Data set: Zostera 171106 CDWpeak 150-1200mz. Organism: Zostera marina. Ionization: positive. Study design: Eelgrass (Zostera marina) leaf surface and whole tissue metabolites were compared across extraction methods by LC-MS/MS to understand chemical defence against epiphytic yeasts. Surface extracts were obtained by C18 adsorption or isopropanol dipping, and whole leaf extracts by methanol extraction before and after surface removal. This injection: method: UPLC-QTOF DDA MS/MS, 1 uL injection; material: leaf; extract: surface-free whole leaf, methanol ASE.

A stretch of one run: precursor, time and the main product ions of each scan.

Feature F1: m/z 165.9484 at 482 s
154.086 999 | 155.977 444

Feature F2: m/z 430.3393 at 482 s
311.296 999 | 312.299 180 | 326.333 51

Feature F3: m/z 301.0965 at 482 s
215.088 561 | 217.890 646 | 217.968 827 | 219.126 428 | 233.146 390 | 240.237 627 | 245.066 447 | 245.087 589 | 260.130 646 | 261.108 399 | 261.168 999 | 261.179 825 | 262.076 561 | 282.286 627 | 286.219 654 | 286.879 409 | 288.113 456

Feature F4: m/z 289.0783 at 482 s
160.983 291 | 208.893 238 | 209.085 393 | 209.924 264 | 209.934 694 | 211.069 350 | 221.884 264 | 233.102 278 | 247.155 301 | 249.902 454 | 256.955 246 | 257.085 947 | 257.100 736 | 259.099 276 | 259.116 534 | 261.129 999 | 272.059 246 | 273.228 319 | 274.085 401 | 274.096 558 | 277.083 270 | 278.178 319

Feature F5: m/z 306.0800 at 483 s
156.979 125 | 184.885 999 | 185.885 101 | 185.893 162 | 198.015 103 | 212.035 72 | 221.988 69 | 225.912 673 | 226.119 69 | 227.083 72 | 227.909 80 | 245.097 148 | 245.148 83 | 259.115 176 | 265.161 69 | 265.203 82 | 266.142 237 | 266.173 75 | 266.186 83 | 266.245 148 | 273.090 473 | 273.195 75 | 287.105 72 | 288.115 175 | 290.250 168 | 291.095 88 | 291.167 69

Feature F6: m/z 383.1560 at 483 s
165.091 117 | 227.148 72 | 261.032 77 | 261.046 84 | 281.140 80 | 291.200 68 | 291.855 78 | 300.867 76 | 300.878 103 | 301.079 72 | 302.072 126 | 315.102 71 | 324.330 906 | 325.314 61 | 325.330 141 | 327.097 80 | 327.141 242 | 338.400 95 | 341.158 81 | 341.194 116 | 341.213 108 | 342.219 64 | 343.163 62 | 343.229 153 | 368.385 999 | 369.384 92 | 369.400 106 | 383.153 76

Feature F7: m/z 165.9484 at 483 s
150.130 999

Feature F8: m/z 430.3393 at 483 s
311.295 999 | 312.299 196 | 313.300 41

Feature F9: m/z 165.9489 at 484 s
165.045 5 | 165.068 54 | 165.079 23 | 165.127 11 | 165.136 17 | 165.982 999 | 166.084 21 | 166.122 30

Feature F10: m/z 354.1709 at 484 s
318.241 999 | 319.244 131

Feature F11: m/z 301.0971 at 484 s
159.116 999 | 163.114 390 | 166.933 305 | 180.889 312 | 209.012 320 | 211.210 523 | 217.884 312 | 217.890 696 | 230.975 531 | 243.112 351 | 243.882 328 | 244.259 367 | 259.215 406 | 260.189 539 | 261.172 653 | 261.182 642 | 262.117 328 | 263.132 336

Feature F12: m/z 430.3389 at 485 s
311.295 999 | 312.300 178

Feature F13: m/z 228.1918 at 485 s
186.955 787 | 186.986 999

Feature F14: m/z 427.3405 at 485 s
309.281 159 | 310.289 38 | 311.295 999 | 312.300 90 | 324.326 431 | 325.334 101

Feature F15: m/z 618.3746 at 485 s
156.098 323 | 157.097 518 | 158.114 315 | 159.115 999 | 161.089 252 | 167.108 338 | 169.106 266 | 171.117 305 | 173.133 280 | 175.148 356 | 181.125 808 | 182.125 401 | 183.119 265 | 185.133 483 | 187.155 310 | 197.135 842 | 199.112 369 | 201.159 263 | 209.131 500 | 211.150 428 | 223.150 351 | 225.164 491 | 233.154 453 | 265.197 351 | 273.192 271 | 311.300 252 | 561.245 470 | 562.256 297

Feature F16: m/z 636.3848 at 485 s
157.097 349 | 163.077 273 | 171.111 311 | 174.107 463 | 181.128 379 | 182.127 288 | 246.153 334 | 257.204 349 | 261.163 288 | 279.220 265 | 283.268 273 | 299.193 290 | 302.782 334 | 310.324 818 | 311.312 463 | 336.117 569 | 339.364 531 | 400.865 296 | 456.271 319 | 494.497 712 | 494.516 510 | 499.463 364 | 502.763 288 | 539.326 296 | 566.056 501 | 567.382 493 | 620.645 311 | 636.376 999

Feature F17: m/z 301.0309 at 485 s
172.124 999 | 175.153 618 | 179.106 343 | 181.049 590 | 207.136 523 | 217.882 599 | 217.903 324 | 217.974 409 | 219.890 390 | 221.014 343 | 221.055 409 | 222.866 343 | 258.918 333 | 261.109 381 | 261.177 612 | 262.191 428 | 267.199 314 | 268.215 333 | 272.179 314 | 282.275 466 | 285.223 433 | 286.152 314 | 286.239 476

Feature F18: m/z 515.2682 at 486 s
153.050 999 | 153.908 581 | 155.076 417 | 184.064 596 | 210.085 402 | 222.063 402 | 251.057 447 | 252.140 656 | 261.220 447 | 262.124 462 | 350.064 433 | 352.207 433 | 352.798 611 | 357.061 552 | 363.166 954 | 363.184 932 | 378.123 462 | 382.043 910 | 392.165 984 | 419.251 433 | 433.444 537 | 443.287 552 | 453.381 433 | 458.998 611 | 477.026 417 | 477.158 641 | 480.326 641 | 481.460 462

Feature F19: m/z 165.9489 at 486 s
155.958 999

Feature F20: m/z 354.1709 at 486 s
254.864 66 | 254.881 39 | 272.877 116 | 295.890 31 | 295.909 41 | 296.299 33 | 318.241 999 | 319.232 33 | 319.244 134

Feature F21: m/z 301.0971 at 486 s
162.156 848 | 191.034 660 | 206.061 622 | 210.141 999 | 217.881 622 | 220.883 716 | 220.901 773 | 243.209 697 | 244.184 622 | 259.101 622 | 261.169 792 | 262.194 603 | 263.158 962 | 263.193 905 | 285.186 679 | 286.232 679

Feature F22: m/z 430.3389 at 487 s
311.295 999 | 312.300 131

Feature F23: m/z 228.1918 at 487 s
160.125 390 | 168.097 422 | 175.149 356 | 184.989 425 | 186.951 647 | 186.966 602 | 186.982 540 | 187.005 390 | 187.981 279 | 188.984 461 | 189.993 549 | 191.178 638 | 211.138 292 | 212.143 292 | 222.898 292 | 226.276 328 | 228.191 999

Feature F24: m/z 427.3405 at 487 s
309.271 61 | 309.284 130 | 310.288 36 | 311.296 999 | 312.300 129 | 324.327 305 | 325.334 42

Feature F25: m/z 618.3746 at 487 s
156.093 471 | 157.101 720 | 159.116 384 | 161.095 460 | 167.103 426 | 171.117 999 | 173.137 330 | 181.122 903 | 183.121 690 | 184.124 393 | 185.132 537 | 197.132 764 | 198.140 343 | 199.148 638 | 209.130 871 | 211.150 597 | 215.143 562 | 221.136 652 | 221.154 582 | 225.150 341 | 225.165 445 | 233.155 851 | 235.147 377 | 237.162 632 | 249.166 319 | 251.179 341 | 253.193 363 | 255.177 811

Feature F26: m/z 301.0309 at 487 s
182.120 999 | 191.176 477 | 199.993 536 | 219.070 536 | 222.146 507 | 227.084 477 | 227.274 611 | 230.131 492 | 239.255 581 | 245.098 715 | 258.284 909 | 259.116 656 | 259.230 663 | 260.055 671 | 261.112 731 | 261.238 671 | 263.061 760 | 284.292 820 | 287.237 626

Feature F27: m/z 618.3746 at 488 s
157.098 810 | 159.118 708 | 161.096 397 | 163.111 354 | 167.110 686 | 171.115 618 | 173.135 520 | 181.088 311 | 181.123 712 | 195.120 489 | 197.129 660 | 199.142 335 | 200.149 301 | 209.132 618 | 211.152 539 | 221.155 734 | 223.145 311 | 223.157 373 | 225.153 572 | 233.156 999 | 234.161 330 | 237.164 519 | 238.168 312 | 255.164 321 | 255.175 798 | 265.199 448 | 275.183 340 | 299.200 297

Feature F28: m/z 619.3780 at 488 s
157.100 619 | 159.116 447 | 169.101 404 | 171.118 592 | 173.132 426 | 175.113 285 | 179.141 357 | 181.118 397 | 196.120 518 | 197.133 773 | 209.130 351 | 210.141 317 | 211.148 395 | 221.155 542 | 223.148 502 | 225.145 452 | 225.159 550 | 233.145 407 | 233.154 971 | 235.154 277 | 249.160 549 | 255.174 999 | 261.162 272 | 275.176 304 | 299.210 509 | 335.240 320 | 345.218 383 | 349.254 283

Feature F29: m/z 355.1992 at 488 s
159.115 100 | 217.097 112 | 221.140 102 | 239.247 141 | 254.855 168 | 254.872 999 | 258.061 150 | 272.879 564 | 273.077 111 | 280.267 102 | 295.897 286 | 296.289 105 | 301.135 143 | 301.156 176 | 313.210 150 | 313.227 131 | 315.197 143 | 317.236 158 | 318.240 105 | 319.255 131

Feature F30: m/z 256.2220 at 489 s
154.998 428 | 159.114 882 | 162.995 480 | 169.088 702 | 171.114 868 | 177.105 571 | 208.937 506 | 213.162 886 | 214.901 402 | 215.182 493 | 215.887 700 | 216.036 999 | 217.124 687 | 217.175 454 | 218.177 441 | 219.048 584 | 225.094 519 | 228.247 584 | 230.253 741 | 239.280 506 | 242.297 506

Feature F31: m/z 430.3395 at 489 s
311.294 999 | 312.296 151

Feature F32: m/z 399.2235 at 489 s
283.263 999 | 284.256 59 | 284.269 45 | 296.290 37 | 311.297 87 | 357.150 55 | 382.397 51 | 382.417 61

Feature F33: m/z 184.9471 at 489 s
153.959 594 | 161.128 648 | 168.169 540 | 173.086 999

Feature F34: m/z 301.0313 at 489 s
165.057 289 | 182.115 428 | 217.862 999 | 220.132 368 | 243.010 637 | 245.106 906 | 258.294 398 | 259.129 289 | 259.144 318 | 260.957 497 | 261.961 309 | 263.151 378 | 284.303 497 | 285.064 279

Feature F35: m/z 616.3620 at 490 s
157.100 414 | 158.104 366 | 159.115 671 | 160.087 322 | 161.097 328 | 167.106 320 | 171.116 786 | 173.093 290 | 173.134 432 | 175.112 358 | 181.125 459 | 183.114 403 | 187.152 373 | 197.134 999 | 199.150 632 | 211.151 388 | 215.139 320 | 215.149 312 | 221.144 422 | 223.148 497 | 225.158 388 | 233.152 879 | 237.165 302 | 249.164 277 | 255.175 447 | 270.198 329 | 275.180 304 | 331.241 336

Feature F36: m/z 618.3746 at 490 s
157.100 911 | 158.103 255 | 159.117 999 | 160.089 279 | 161.096 427 | 169.102 339 | 171.118 670 | 173.131 605 | 183.117 524 | 189.125 327 | 197.127 496 | 197.138 679 | 199.146 476 | 209.132 555 | 211.150 388 | 213.126 271 | 221.153 368 | 222.155 311 | 223.152 392 | 225.125 259 | 225.157 440 | 233.152 888 | 255.170 395 | 255.183 263 | 263.179 265 | 269.188 368 | 285.180 357 | 359.235 316

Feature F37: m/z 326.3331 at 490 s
243.885 999 | 244.883 113 | 245.880 329 | 285.102 163 | 285.164 110 | 312.233 76

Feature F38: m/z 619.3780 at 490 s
156.095 338 | 157.098 862 | 159.117 493 | 160.092 394 | 163.109 335 | 167.108 360 | 171.116 583 | 173.134 599 | 181.122 574 | 196.125 298 | 197.125 518 | 197.136 366 | 201.167 363 | 208.144 296 | 209.133 999 | 211.146 599 | 213.167 444 | 215.144 478 | 221.157 456 | 223.154 344 | 225.171 330 | 233.155 830 | 234.162 295 | 245.141 338 | 246.155 403 | 255.178 437 | 282.198 310 | 287.201 320

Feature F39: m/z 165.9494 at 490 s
152.152 999 | 155.978 942

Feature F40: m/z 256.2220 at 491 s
157.096 534 | 158.995 650 | 167.069 418 | 173.128 987 | 195.144 953 | 199.144 999 | 214.019 557 | 214.085 488 | 214.208 465 | 215.093 488 | 215.883 569 | 215.892 732 | 217.112 810 | 218.924 685 | 230.251 696 | 239.092 557

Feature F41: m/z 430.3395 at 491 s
310.285 31 | 311.295 999 | 312.299 189

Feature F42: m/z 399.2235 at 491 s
283.263 999 | 284.259 49 | 311.300 55 | 357.143 86 | 357.157 57 | 359.136 31 | 382.409 102

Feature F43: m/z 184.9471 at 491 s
157.108 999 | 165.088 742 | 169.116 714 | 172.965 599

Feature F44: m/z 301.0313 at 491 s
163.103 295 | 163.126 244 | 215.184 345 | 217.884 999 | 218.004 424 | 219.002 323 | 219.140 259 | 231.915 259 | 232.162 309 | 243.214 295 | 253.257 273 | 253.275 251 | 257.117 331 | 260.216 388 | 263.235 352

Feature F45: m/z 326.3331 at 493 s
215.887 111 | 217.887 82 | 243.885 999 | 244.887 152 | 245.868 83 | 245.880 369 | 285.100 189 | 285.111 136 | 285.165 196 | 312.236 120

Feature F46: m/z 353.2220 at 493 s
150.138 62 | 153.132 59 | 159.111 89 | 161.135 75 | 163.144 49 | 164.142 60 | 165.116 38 | 173.133 157 | 174.138 43 | 177.131 46 | 177.158 44 | 187.147 79 | 201.162 49 | 233.221 46 | 243.211 224 | 244.218 54 | 254.869 165 | 255.875 69 | 261.222 999 | 262.226 336 | 272.877 168 | 272.890 69 | 279.238 59 | 295.894 98 | 311.127 84 | 313.213 83 | 335.252 59 | 335.289 51

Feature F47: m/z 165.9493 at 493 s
165.064 46 | 165.071 56 | 165.139 15 | 165.159 8 | 165.982 999 | 166.007 7 | 166.063 8 | 166.073 10 | 166.085 22 | 166.096 5 | 166.120 58 | 166.132 21 | 166.137 8

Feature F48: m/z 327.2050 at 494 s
186.223 500 | 243.884 999 | 244.887 605 | 245.875 782 | 245.888 599 | 247.877 369 | 285.104 560 | 285.167 325

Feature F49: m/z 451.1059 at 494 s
163.105 151 | 173.089 144 | 175.151 206 | 191.039 257 | 206.114 144 | 216.076 210 | 223.111 237 | 262.060 167 | 280.916 178 | 283.136 140 | 289.209 210 | 299.031 140 | 301.126 144 | 323.178 144 | 339.170 248 | 354.793 198 | 371.152 482 | 371.166 999 | 372.153 163 | 393.198 163 | 408.986 140 | 409.267 167 | 410.118 204 | 410.157 182 | 411.232 283 | 412.117 322 | 413.252 155 | 413.274 972

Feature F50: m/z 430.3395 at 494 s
310.290 33 | 311.295 999 | 312.298 219

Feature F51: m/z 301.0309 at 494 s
159.118 423 | 164.107 387 | 212.100 441 | 217.882 882 | 255.207 999 | 258.929 450 | 259.146 432 | 262.200 387 | 264.150 387 | 283.184 419 | 283.207 622 | 284.234 612 | 286.229 414
